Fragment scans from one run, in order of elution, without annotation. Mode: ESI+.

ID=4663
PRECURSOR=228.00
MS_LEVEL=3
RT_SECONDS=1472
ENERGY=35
mz, relative abundance [%]
116.009, 9
117.049, 14
182.051, 7
210.042, 100

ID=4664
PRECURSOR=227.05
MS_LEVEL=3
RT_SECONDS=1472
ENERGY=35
mz, relative abundance [%]
115.964, 27
181.048, 9
209.156, 100

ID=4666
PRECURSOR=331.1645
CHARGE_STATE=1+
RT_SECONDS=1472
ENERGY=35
mz, relative abundance [%]
165.962, 100
313.142, 9

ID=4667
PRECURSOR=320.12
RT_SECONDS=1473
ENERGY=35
mz, relative abundance [%]
109.958, 8
156.023, 47
274.211, 100
302.163, 79

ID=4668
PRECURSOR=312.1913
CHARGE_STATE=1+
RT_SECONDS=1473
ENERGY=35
mz, relative abundance [%]
169.045, 13
196.981, 100
213.086, 29

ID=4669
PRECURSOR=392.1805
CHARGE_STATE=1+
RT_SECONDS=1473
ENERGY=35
mz, relative abundance [%]
120.051, 5
121.041, 7
166.079, 51
167.088, 47
209.985, 8
227.081, 100
228.124, 81
375.341, 4

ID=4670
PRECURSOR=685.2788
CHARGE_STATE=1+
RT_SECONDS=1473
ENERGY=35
mz, relative abundance [%]
520.350, 100

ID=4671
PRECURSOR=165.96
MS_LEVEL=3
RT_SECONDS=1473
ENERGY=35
mz, relative abundance [%]
120.028, 100
149.095, 6

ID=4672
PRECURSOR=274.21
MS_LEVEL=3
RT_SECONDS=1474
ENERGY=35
mz, relative abundance [%]
110.011, 100
229.083, 29

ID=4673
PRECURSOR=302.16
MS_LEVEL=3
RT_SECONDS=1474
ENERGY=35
mz, relative abundance [%]
274.169, 100

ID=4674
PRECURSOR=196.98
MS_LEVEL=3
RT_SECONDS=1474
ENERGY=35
mz, relative abundance [%]
125.947, 6
169.032, 100

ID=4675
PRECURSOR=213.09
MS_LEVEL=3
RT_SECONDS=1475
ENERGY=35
mz, relative abundance [%]
69.960, 23
116.001, 100

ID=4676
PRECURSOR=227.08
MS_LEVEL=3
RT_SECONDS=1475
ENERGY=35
mz, relative abundance [%]
115.955, 17
180.997, 24
209.146, 100

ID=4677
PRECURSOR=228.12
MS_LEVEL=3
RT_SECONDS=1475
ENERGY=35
mz, relative abundance [%]
116.018, 8
117.049, 9
181.355, 4
182.115, 8
210.117, 100

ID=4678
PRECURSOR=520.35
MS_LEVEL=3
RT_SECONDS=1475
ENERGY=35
mz, relative abundance [%]
165.044, 9
311.199, 5
337.289, 10
355.272, 100
373.028, 49
375.191, 3
440.147, 4
458.625, 12
474.249, 82
502.985, 4

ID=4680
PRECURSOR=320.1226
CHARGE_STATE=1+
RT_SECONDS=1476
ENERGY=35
mz, relative abundance [%]
109.988, 6
156.071, 48
274.205, 100
302.096, 76

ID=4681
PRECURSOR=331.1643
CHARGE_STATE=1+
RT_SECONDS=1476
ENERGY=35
mz, relative abundance [%]
119.963, 9
163.200, 3
166.006, 100
313.093, 10

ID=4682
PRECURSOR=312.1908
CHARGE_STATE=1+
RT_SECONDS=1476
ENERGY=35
mz, relative abundance [%]
169.065, 13
197.073, 100
213.088, 30

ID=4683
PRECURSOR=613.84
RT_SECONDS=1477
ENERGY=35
mz, relative abundance [%]
244.246, 27
247.956, 30
381.094, 37
387.300, 42
446.333, 100
447.036, 39
448.131, 65
531.249, 38
567.425, 43
586.077, 33

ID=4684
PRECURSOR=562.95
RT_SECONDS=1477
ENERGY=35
mz, relative abundance [%]
334.394, 23
335.341, 26
336.249, 27
359.204, 38
397.275, 47
471.515, 18
472.359, 100
473.211, 19
490.249, 82
544.208, 71

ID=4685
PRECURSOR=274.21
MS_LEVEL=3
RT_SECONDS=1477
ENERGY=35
mz, relative abundance [%]
109.991, 100
110.934, 3
229.108, 49

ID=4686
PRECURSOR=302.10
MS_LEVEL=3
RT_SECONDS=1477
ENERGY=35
mz, relative abundance [%]
274.171, 100

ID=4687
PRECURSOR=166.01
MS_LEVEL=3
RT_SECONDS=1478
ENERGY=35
mz, relative abundance [%]
120.048, 100
149.040, 12

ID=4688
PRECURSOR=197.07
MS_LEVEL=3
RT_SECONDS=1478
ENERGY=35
mz, relative abundance [%]
70.000, 3
125.895, 7
168.989, 100

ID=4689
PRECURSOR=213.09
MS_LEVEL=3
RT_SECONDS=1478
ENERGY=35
mz, relative abundance [%]
69.938, 23
115.980, 100

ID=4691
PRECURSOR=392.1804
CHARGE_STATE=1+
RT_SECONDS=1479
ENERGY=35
mz, relative abundance [%]
119.950, 7
165.978, 52
227.041, 100

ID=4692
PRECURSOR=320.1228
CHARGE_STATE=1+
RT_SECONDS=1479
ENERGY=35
mz, relative abundance [%]
109.937, 10
155.989, 54
274.152, 100
302.169, 72

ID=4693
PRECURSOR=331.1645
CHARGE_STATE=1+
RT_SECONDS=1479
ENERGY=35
mz, relative abundance [%]
156.308, 4
165.930, 100
288.543, 4
313.179, 4

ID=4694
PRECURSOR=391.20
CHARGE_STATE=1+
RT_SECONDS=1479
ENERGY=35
mz, relative abundance [%]
148.993, 18
209.177, 12
226.073, 100
259.924, 7
262.032, 6
276.259, 3
278.791, 6
316.326, 4
354.851, 4
373.144, 32

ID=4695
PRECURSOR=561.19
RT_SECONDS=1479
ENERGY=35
mz, relative abundance [%]
268.189, 11
334.264, 97
335.201, 45
340.198, 17
358.188, 31
395.993, 17
471.283, 99
472.406, 9
489.341, 100
543.295, 55

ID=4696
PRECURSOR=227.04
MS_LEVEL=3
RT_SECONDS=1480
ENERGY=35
mz, relative abundance [%]
116.033, 17
181.032, 11
209.048, 100

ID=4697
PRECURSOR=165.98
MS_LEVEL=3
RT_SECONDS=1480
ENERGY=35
mz, relative abundance [%]
119.963, 100
148.910, 9

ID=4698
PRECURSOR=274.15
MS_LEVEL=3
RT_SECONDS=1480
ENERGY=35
mz, relative abundance [%]
92.821, 6
109.900, 100
111.020, 4
229.081, 61
257.139, 4

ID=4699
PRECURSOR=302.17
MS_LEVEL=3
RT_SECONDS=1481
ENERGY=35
mz, relative abundance [%]
274.120, 100

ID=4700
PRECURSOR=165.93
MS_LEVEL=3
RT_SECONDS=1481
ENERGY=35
mz, relative abundance [%]
120.033, 100
148.593, 7

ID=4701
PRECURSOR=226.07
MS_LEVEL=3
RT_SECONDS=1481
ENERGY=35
mz, relative abundance [%]
179.943, 10
209.101, 100

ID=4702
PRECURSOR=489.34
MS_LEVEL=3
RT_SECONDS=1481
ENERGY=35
mz, relative abundance [%]
286.036, 26
388.335, 95
471.315, 100
472.040, 12

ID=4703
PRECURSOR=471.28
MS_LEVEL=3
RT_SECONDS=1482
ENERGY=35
mz, relative abundance [%]
155.589, 28
226.292, 11
244.164, 67
268.025, 100
386.339, 39
430.336, 37
454.046, 44

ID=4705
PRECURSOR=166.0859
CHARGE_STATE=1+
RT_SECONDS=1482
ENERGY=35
mz, relative abundance [%]
119.943, 100
148.959, 7

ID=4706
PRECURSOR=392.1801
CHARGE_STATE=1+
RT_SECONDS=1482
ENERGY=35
mz, relative abundance [%]
120.021, 7
165.987, 53
227.052, 100

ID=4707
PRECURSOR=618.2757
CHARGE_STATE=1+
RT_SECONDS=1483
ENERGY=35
mz, relative abundance [%]
285.972, 16
336.968, 30
357.311, 27
448.413, 19
453.023, 100
520.229, 21
535.801, 16
560.980, 21
599.692, 22
609.867, 23

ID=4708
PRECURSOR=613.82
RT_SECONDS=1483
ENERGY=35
mz, relative abundance [%]
448.104, 96
449.141, 73
456.770, 100
465.367, 61
467.533, 41
533.496, 52
569.390, 43
578.577, 36
579.525, 32
596.377, 52

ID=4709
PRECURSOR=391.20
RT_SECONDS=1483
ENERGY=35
mz, relative abundance [%]
129.127, 4
149.013, 27
166.953, 4
201.102, 6
208.876, 6
226.087, 100
261.159, 9
278.903, 25
327.148, 6
373.218, 8

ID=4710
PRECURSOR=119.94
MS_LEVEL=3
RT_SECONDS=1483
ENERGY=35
mz, relative abundance [%]
93.213, 100
103.022, 43

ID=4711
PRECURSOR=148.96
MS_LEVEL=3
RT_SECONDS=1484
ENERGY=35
mz, relative abundance [%]
130.972, 100

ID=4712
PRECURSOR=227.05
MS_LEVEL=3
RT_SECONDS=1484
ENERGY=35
mz, relative abundance [%]
115.941, 19
181.069, 11
209.164, 100

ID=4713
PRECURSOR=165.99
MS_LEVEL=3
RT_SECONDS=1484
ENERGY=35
mz, relative abundance [%]
119.988, 100
148.893, 8

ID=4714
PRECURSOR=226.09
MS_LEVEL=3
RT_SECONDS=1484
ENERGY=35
mz, relative abundance [%]
209.084, 100

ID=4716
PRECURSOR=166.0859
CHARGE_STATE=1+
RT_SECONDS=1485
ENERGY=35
mz, relative abundance [%]
119.968, 100
148.973, 9

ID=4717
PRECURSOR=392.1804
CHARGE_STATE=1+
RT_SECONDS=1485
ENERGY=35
mz, relative abundance [%]
119.980, 5
166.068, 52
209.228, 4
227.056, 100

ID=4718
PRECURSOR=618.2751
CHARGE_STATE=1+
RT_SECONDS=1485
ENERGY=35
mz, relative abundance [%]
347.351, 14
392.001, 27
435.397, 26
452.443, 14
453.152, 100
535.532, 24
537.267, 85
599.591, 51
607.225, 30
609.638, 16

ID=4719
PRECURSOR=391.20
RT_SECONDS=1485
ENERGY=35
mz, relative abundance [%]
149.053, 24
166.880, 16
209.073, 6
226.154, 100
229.163, 3
260.258, 4
260.880, 3
278.940, 14
373.309, 3
381.820, 18

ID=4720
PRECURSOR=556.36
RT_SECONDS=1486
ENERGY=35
mz, relative abundance [%]
311.138, 24
312.188, 17
390.144, 23
391.108, 100
439.030, 27
473.852, 37
481.209, 41
488.372, 43
520.477, 23
537.603, 34

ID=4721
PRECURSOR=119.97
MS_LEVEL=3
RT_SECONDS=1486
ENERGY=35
mz, relative abundance [%]
93.063, 100
103.176, 81

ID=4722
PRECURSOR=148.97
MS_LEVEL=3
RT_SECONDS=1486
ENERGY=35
mz, relative abundance [%]
118.637, 6
131.033, 100

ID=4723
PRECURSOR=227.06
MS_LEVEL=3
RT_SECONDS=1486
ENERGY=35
mz, relative abundance [%]
116.024, 18
180.983, 13
209.047, 100

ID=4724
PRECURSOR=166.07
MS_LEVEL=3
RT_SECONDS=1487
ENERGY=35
mz, relative abundance [%]
119.998, 100
149.011, 8

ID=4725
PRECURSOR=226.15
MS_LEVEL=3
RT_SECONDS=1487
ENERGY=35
mz, relative abundance [%]
209.013, 100

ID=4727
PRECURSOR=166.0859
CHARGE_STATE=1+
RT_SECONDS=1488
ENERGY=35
mz, relative abundance [%]
120.042, 100
148.933, 7

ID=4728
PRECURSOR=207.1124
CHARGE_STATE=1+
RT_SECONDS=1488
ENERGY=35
mz, relative abundance [%]
145.094, 42
151.017, 100
161.200, 13
163.147, 8
177.863, 8
178.790, 39

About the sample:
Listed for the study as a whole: food metagenome, blank sample
MS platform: LTQ-FT (Thermo Fisher Scientific)
Run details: organism: food metagenome; food: Cheese (Parmesan)
Study: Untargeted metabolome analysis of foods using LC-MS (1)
